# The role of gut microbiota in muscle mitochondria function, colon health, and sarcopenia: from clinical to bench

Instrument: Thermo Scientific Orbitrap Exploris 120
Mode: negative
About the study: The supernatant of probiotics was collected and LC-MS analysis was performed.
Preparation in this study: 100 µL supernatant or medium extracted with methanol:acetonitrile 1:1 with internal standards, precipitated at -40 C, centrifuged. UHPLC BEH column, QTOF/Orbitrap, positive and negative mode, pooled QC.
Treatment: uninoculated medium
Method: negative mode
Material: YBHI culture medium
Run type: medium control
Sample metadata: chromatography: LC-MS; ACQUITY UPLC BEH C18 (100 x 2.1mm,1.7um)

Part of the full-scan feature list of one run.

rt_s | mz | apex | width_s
179 | 262.1 | 3.6e6 | 3
179 | 87.0 | 3.5e6 | 12
179 | 429.2 | 3.2e6 | 4
180 | 244.1 | 6.6e7 | 4
180 | 200.1 | 2.4e7 | 3
180 | 274.1 | 7.1e6 | 4
180 | 444.2 | 6.2e6 | 3
180 | 155.1 | 4.6e6 | 3
180 | 630.3 | 4.3e6 | 3
180 | 364.2 | 3.4e7 | 3
180 | 221.1 | 1.2e7 | 5
181 | 116.1 | 2.1e8 | 3
181 | 356.2 | 1.0e8 | 3
181 | 267.1 | 3.6e7 | 3
181 | 105.0 | 3.6e7 | 3
181 | 296.1 | 2.7e7 | 3
181 | 179.1 | 2.3e7 | 9
181 | 304.2 | 1.8e7 | 3
181 | 314.1 | 1.2e7 | 3
181 | 427.2 | 7.5e6 | 3
181 | 207.1 | 4.1e6 | 5
181 | 71.0 | 4.1e6 | 5
181 | 161.0 | 3.7e6 | 11
181 | 177.0 | 3.6e6 | 9
181 | 363.2 | 3.4e6 | 5
182 | 704.3 | 3.7e6 | 3
183 | 180.1 | 5.0e7 | 3
183 | 360.1 | 1.3e7 | 3
183 | 217.1 | 4.5e6 | 4
183 | 385.2 | 4.2e6 | 4
183 | 355.2 | 3.7e6 | 3
183 | 146.0 | 3.6e6 | 3
183 | 128.0 | 3.3e8 | 3
183 | 308.1 | 6.5e7 | 3
183 | 257.1 | 4.9e6 | 3
184 | 226.0 | 4.3e6 | 3
185 | 157.0 | 5.2e7 | 2
185 | 252.1 | 9.7e6 | 3
185 | 229.1 | 5.0e6 | 3
186 | 173.1 | 1.0e7 | 3
186 | 574.3 | 4.4e6 | 3
187 | 157.0 | 9.7e7 | 3
187 | 352.9 | 2.4e7 | 4
187 | 450.9 | 1.9e7 | 4
187 | 548.9 | 9.7e6 | 4
187 | 212.0 | 9.5e6 | 3
187 | 255.0 | 8.1e6 | 4
187 | 646.9 | 6.7e6 | 4
187 | 550.9 | 3.4e6 | 4
187 | 114.1 | 1.5e7 | 4
189 | 156.1 | 4.1e6 | 3
189 | 199.1 | 5.2e6 | 3
189 | 230.1 | 4.1e6 | 3
190 | 119.0 | 2.0e7 | 3
190 | 253.1 | 1.3e7 | 3
190 | 189.1 | 6.4e6 | 3
191 | 345.2 | 9.3e6 | 3
191 | 426.2 | 7.1e6 | 4
191 | 149.0 | 3.6e6 | 5
191 | 506.2 | 1.5e7 | 3
191 | 185.1 | 4.5e6 | 3
192 | 672.3 | 1.5e7 | 3
192 | 301.2 | 7.7e6 | 3
192 | 560.8 | 6.1e6 | 4
192 | 749.4 | 5.7e6 | 6
192 | 561.3 | 3.6e6 | 4
193 | 219.1 | 8.9e6 | 3
193 | 159.1 | 7.6e6 | 3
193 | 523.3 | 3.6e6 | 5
193 | 274.1 | 3.5e6 | 4
195 | 189.1 | 1.3e7 | 3
195 | 260.1 | 1.4e7 | 3
195 | 304.0 | 5.9e6 | 3
196 | 215.1 | 7.1e7 | 2
196 | 553.2 | 1.6e7 | 3
196 | 431.1 | 1.1e7 | 3
196 | 344.0 | 1.0e7 | 3
196 | 442.2 | 9.8e6 | 3
196 | 185.1 | 7.1e6 | 3
197 | 756.4 | 3.6e7 | 3
197 | 315.1 | 1.6e7 | 3
197 | 489.2 | 1.4e7 | 3
197 | 470.2 | 1.2e7 | 3
197 | 287.1 | 1.1e7 | 3
197 | 276.1 | 4.0e6 | 3
197 | 135.0 | 3.4e6 | 5
198 | 395.2 | 5.9e6 | 3
198 | 344.2 | 5.1e6 | 7
198 | 396.2 | 4.8e6 | 3
200 | 257.1 | 4.9e7 | 3
200 | 256.1 | 2.1e7 | 3
200 | 265.1 | 7.6e6 | 3
200 | 229.1 | 7.4e6 | 3
200 | 415.2 | 3.5e6 | 5
200 | 244.1 | 7.3e6 | 3
200 | 200.1 | 6.6e6 | 3
200 | 314.1 | 5.8e6 | 5
200 | 149.0 | 3.5e6 | 3
201 | 205.1 | 1.3e7 | 3
201 | 358.2 | 6.9e6 | 4
